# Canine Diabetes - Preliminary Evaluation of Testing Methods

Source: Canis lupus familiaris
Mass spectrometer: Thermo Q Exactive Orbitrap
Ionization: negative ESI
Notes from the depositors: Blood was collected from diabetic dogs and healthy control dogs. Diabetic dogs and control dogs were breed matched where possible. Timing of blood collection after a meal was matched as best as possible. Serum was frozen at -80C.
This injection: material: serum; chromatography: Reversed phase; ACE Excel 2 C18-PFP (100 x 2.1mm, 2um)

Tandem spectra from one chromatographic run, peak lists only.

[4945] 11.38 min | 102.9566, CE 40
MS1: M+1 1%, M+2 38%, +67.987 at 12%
- +++ 30-100%: 59.013; 74.961
- ++ 10-30%: 50.650; 53.109; 57.293; 62.316; 77.471; 77.715; 86.788; 87.925

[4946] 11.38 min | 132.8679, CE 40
- +++ 30-100%: 132.868
- + 0-10%: 65.014; 74.971; 106.041; 128.897

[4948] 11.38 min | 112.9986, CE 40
- +++ 30-100%: 68.995
- + 0-10%: 84.990

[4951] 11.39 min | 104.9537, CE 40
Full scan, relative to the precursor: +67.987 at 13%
- +++ 30-100%: 54.666; 62.018; 73.610; 97.205; 100.711

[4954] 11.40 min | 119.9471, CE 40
- +++ 30-100%: 61.988
- + 0-10%: 65.014

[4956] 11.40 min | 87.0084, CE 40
- +++ 30-100%: 87.008
- + 0-10%: 52.314

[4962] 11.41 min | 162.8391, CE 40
- +++ 30-100%: 118.993; 162.839
- ++ 10-30%: 121.052
- + 0-10%: 50.493; 57.820; 59.766; 76.654; 97.407

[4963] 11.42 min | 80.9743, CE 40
- +++ 30-100%: 80.917
- ++ 10-30%: 80.548

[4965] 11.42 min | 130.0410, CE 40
- +++ 30-100%: 61.988; 130.041
- ++ 10-30%: 65.014; 92.087; 116.961

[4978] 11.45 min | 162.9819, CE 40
- +++ 30-100%: 118.993; 121.052
- + 0-10%: 115.071

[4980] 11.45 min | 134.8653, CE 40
- +++ 30-100%: 134.866
- + 0-10%: 90.938; 118.941

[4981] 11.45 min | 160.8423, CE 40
- +++ 30-100%: 160.842
- ++ 10-30%: 73.029
- + 0-10%: 59.013; 104.987; 107.129

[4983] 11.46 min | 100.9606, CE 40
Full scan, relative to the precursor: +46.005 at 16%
- +++ 30-100%: 100.961
- + 0-10%: 100.004; 100.904; 101.025

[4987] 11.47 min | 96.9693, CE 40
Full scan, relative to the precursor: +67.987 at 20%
- +++ 30-100%: 78.959
- ++ 10-30%: 96.969

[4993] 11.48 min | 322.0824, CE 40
- +++ 30-100%: 146.961; 190.051; 194.994; 223.753

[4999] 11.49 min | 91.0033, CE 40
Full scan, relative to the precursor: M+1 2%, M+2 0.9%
- +++ 30-100%: 52.180; 53.948; 63.687; 65.014; 66.118; 74.206; 75.276; 84.655; 86.218

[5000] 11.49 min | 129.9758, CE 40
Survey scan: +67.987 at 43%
- +++ 30-100%: 61.988

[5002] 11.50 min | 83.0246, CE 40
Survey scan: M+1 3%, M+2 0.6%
- +++ 30-100%: 83.025
- + 0-10%: 54.038; 66.959; 68.001

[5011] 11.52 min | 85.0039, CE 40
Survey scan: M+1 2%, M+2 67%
- +++ 30-100%: 85.004
- + 0-10%: 57.993

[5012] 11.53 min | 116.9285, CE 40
- +++ 30-100%: 99.926; 116.928
- + 0-10%: 73.029; 75.008; 89.014; 90.010

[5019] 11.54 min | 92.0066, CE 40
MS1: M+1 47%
- +++ 30-100%: 65.014

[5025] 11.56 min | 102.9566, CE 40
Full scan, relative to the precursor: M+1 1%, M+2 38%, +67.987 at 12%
- +++ 30-100%: 59.013; 74.961
- ++ 10-30%: 57.034; 61.988; 102.957

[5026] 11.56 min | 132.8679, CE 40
- +++ 30-100%: 132.868
- + 0-10%: 71.079; 91.030

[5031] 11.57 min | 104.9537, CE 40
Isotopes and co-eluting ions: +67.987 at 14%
- +++ 30-100%: 51.800; 62.572; 64.116; 71.535; 76.443; 89.015

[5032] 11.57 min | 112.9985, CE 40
- +++ 30-100%: 68.995
- + 0-10%: 84.990

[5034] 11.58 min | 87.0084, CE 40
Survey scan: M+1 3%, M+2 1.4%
- +++ 30-100%: 87.008
- + 0-10%: 51.229; 54.968; 68.164

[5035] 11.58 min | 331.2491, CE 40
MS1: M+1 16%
- +++ 30-100%: 67.038; 142.041; 155.105; 161.988; 191.798

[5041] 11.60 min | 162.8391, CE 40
- +++ 30-100%: 118.993; 162.839
- ++ 10-30%: 121.052
- + 0-10%: 59.959; 141.185; 146.092

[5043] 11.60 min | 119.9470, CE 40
- +++ 30-100%: 61.988
- + 0-10%: 72.953; 99.964

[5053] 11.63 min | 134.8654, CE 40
- +++ 30-100%: 134.866
- + 0-10%: 65.014; 92.026

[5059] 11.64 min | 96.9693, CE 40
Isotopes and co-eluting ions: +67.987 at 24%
- +++ 30-100%: 78.959
- ++ 10-30%: 96.969

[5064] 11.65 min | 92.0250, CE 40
- +++ 30-100%: 65.014; 92.025

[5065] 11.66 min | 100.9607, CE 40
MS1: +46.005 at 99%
- +++ 30-100%: 100.961
- + 0-10%: 61.988; 92.087

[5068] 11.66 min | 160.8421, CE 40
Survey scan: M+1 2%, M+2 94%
- +++ 30-100%: 73.029; 160.842
- ++ 10-30%: 59.013; 85.029; 132.981
- + 0-10%: 104.986; 156.820

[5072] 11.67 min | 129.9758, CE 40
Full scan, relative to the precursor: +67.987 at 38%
- +++ 30-100%: 61.988

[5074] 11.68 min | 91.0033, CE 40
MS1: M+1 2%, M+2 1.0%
- +++ 30-100%: 50.577; 50.845; 56.766; 65.014; 69.039; 89.460

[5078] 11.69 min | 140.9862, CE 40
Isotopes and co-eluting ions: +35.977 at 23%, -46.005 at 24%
- +++ 30-100%: 54.711; 66.293; 72.165; 74.849; 82.954; 83.025; 95.169; 119.164

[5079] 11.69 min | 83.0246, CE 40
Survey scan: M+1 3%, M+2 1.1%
- +++ 30-100%: 83.025
- + 0-10%: 66.009; 66.959; 68.001

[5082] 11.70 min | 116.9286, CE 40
- +++ 30-100%: 99.926; 116.929
- + 0-10%: 58.917; 73.029; 89.014; 90.010; 92.082

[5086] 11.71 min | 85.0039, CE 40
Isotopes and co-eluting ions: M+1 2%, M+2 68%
- +++ 30-100%: 85.004
- + 0-10%: 52.498; 54.733; 57.993; 79.637

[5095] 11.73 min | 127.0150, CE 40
- +++ 30-100%: 82.945; 127.014

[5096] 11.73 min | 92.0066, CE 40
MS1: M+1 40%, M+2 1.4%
- +++ 30-100%: 65.014

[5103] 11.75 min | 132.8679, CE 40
- +++ 30-100%: 132.868
- + 0-10%: 59.081; 91.029; 96.970

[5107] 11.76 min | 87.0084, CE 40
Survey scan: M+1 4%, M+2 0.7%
- +++ 30-100%: 87.008
- + 0-10%: 61.222; 66.216; 74.063; 81.022

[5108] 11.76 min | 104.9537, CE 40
- +++ 30-100%: 52.117; 80.029; 90.844; 95.572

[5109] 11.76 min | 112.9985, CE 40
- +++ 30-100%: 68.995

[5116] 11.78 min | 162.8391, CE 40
- +++ 30-100%: 118.993; 162.839
- ++ 10-30%: 94.981; 121.052
- + 0-10%: 121.060; 126.841; 152.054

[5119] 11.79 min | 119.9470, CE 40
- +++ 30-100%: 61.988
- + 0-10%: 57.620; 73.203; 84.027; 89.416; 95.730; 97.545; 108.193

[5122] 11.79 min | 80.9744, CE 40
- +++ 30-100%: 60.193; 69.245; 73.769

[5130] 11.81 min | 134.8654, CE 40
- +++ 30-100%: 134.866
- + 0-10%: 65.998

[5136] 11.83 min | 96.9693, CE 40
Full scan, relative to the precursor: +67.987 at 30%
- +++ 30-100%: 78.959
- ++ 10-30%: 96.969

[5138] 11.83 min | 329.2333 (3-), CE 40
- +++ 30-100%: 329.232
- ++ 10-30%: 201.115
- + 0-10%: 90.933; 99.081; 102.933; 129.092; 146.924; 199.134; 475.301; 530.204

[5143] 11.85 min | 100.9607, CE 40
- +++ 30-100%: 100.961
- + 0-10%: 73.029

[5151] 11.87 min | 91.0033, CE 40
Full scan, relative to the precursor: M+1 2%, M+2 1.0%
- +++ 30-100%: 59.768; 62.094; 65.014; 78.180

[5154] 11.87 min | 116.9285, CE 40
- +++ 30-100%: 99.926; 116.929
- + 0-10%: 59.013; 73.029; 89.015; 90.009

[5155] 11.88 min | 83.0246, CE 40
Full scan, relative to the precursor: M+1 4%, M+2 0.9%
- +++ 30-100%: 83.025
- + 0-10%: 56.001; 66.958; 68.001; 69.086

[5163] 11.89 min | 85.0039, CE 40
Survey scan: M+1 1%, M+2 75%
- +++ 30-100%: 85.004
- + 0-10%: 50.911; 57.993

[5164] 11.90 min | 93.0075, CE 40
- +++ 30-100%: 65.014
- + 0-10%: 65.998; 66.017; 93.009

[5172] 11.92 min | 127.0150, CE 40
- +++ 30-100%: 82.946; 121.134; 127.015

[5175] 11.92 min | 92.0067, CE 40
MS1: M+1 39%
- +++ 30-100%: 65.014

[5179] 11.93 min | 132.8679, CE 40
- +++ 30-100%: 132.868
- + 0-10%: 58.057; 96.969; 109.097

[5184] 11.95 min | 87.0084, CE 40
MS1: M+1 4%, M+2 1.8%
- +++ 30-100%: 87.008
- + 0-10%: 65.716; 74.051

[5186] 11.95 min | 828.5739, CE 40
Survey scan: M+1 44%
- +++ 30-100%: 93.087; 203.001; 279.232; 281.250; 479.770; 611.924

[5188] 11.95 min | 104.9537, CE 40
- +++ 30-100%: 58.302; 62.860; 64.830; 71.831; 72.500; 81.696; 83.201; 98.134

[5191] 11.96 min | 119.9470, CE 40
- +++ 30-100%: 61.988
- + 0-10%: 57.074; 84.104

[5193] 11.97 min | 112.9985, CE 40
- +++ 30-100%: 68.995

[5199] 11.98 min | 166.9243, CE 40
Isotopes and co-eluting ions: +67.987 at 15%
- +++ 30-100%: 138.930
- ++ 10-30%: 51.304; 76.165; 110.935; 147.478; 154.439

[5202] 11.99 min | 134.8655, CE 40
- +++ 30-100%: 134.866
- + 0-10%: 134.895

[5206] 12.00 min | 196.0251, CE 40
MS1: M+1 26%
- +++ 30-100%: 135.009; 181.001; 196.025
- ++ 10-30%: 92.929; 125.025; 153.020
- + 0-10%: 56.027; 79.019; 107.013; 184.147

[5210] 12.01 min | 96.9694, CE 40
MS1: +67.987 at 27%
- +++ 30-100%: 78.959
- ++ 10-30%: 96.969

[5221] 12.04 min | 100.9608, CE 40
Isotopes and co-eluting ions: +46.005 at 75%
- +++ 30-100%: 100.961
- + 0-10%: 64.909; 67.996; 81.942

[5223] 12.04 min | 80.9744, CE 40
- +++ 30-100%: 51.886; 70.746

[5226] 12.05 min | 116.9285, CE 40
- +++ 30-100%: 99.926; 116.929
- + 0-10%: 73.029; 100.926

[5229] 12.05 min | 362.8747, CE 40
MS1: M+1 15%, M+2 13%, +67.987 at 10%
- +++ 30-100%: 61.080; 99.926; 109.910; 129.965; 148.029; 242.230

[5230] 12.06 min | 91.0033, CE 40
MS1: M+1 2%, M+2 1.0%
- +++ 30-100%: 51.679; 53.388; 56.972; 65.014; 65.109; 75.662

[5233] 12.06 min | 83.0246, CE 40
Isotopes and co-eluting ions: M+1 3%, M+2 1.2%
- +++ 30-100%: 83.025
- + 0-10%: 56.896; 66.959; 68.001

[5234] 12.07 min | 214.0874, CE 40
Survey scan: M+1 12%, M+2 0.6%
- +++ 30-100%: 50.436; 68.764; 100.811; 109.542; 111.333; 118.560; 142.067; 175.362; 197.990; 214.088

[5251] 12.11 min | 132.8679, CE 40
- +++ 30-100%: 132.868
- + 0-10%: 52.941; 78.959; 96.969

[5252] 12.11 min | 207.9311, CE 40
- +++ 30-100%: 98.090; 127.871; 162.954; 166.062

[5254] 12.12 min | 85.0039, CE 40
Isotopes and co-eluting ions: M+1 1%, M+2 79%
- +++ 30-100%: 85.004
- + 0-10%: 56.623; 57.993; 79.493; 82.517

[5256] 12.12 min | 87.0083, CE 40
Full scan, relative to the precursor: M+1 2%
- +++ 30-100%: 87.008
- ++ 10-30%: 52.285; 79.051

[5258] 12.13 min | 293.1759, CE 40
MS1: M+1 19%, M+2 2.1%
- +++ 30-100%: 220.148; 221.155; 236.106
- ++ 10-30%: 192.115; 205.123
- + 0-10%: 71.013; 177.092; 218.095; 222.158; 293.176

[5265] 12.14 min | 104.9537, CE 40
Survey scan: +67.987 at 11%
- +++ 30-100%: 69.386; 76.959; 80.771; 100.893

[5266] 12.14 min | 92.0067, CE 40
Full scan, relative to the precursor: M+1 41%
- +++ 30-100%: 65.014

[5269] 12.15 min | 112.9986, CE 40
- +++ 30-100%: 68.995

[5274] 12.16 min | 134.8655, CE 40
- +++ 30-100%: 134.866
- + 0-10%: 50.990; 77.088

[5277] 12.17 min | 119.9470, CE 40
- +++ 30-100%: 61.988
- + 0-10%: 56.650; 78.848

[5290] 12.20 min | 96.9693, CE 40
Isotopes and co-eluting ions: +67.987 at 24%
- +++ 30-100%: 78.959
- ++ 10-30%: 96.969

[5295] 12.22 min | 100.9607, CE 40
- +++ 30-100%: 100.961
- + 0-10%: 56.955; 57.034; 71.908

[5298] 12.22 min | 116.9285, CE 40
- +++ 30-100%: 99.926; 116.929

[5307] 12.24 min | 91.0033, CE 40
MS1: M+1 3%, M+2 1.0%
- +++ 30-100%: 61.323; 62.152; 65.014; 71.402; 74.389; 76.098

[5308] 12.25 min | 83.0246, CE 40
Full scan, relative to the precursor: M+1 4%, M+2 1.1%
- +++ 30-100%: 83.025
- + 0-10%: 66.959

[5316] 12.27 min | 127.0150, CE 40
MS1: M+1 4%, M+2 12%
- +++ 30-100%: 76.047; 82.945; 127.015

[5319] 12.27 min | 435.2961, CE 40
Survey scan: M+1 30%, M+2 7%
- +++ 30-100%: 55.303; 106.421; 302.494

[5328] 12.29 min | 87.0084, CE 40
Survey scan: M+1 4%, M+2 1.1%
- +++ 30-100%: 87.008
- ++ 10-30%: 51.733
- + 0-10%: 85.132

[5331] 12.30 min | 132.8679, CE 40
- +++ 30-100%: 132.868
- + 0-10%: 74.001; 90.018; 97.067

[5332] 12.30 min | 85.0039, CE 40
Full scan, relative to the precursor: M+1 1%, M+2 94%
- +++ 30-100%: 85.004
- + 0-10%: 57.993; 67.923

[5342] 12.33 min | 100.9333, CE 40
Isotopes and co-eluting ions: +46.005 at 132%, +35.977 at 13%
- +++ 30-100%: 100.933
- + 0-10%: 57.034

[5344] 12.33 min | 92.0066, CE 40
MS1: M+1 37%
- +++ 30-100%: 65.014

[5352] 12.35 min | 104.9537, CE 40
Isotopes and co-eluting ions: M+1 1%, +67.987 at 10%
- +++ 30-100%: 70.322; 83.525
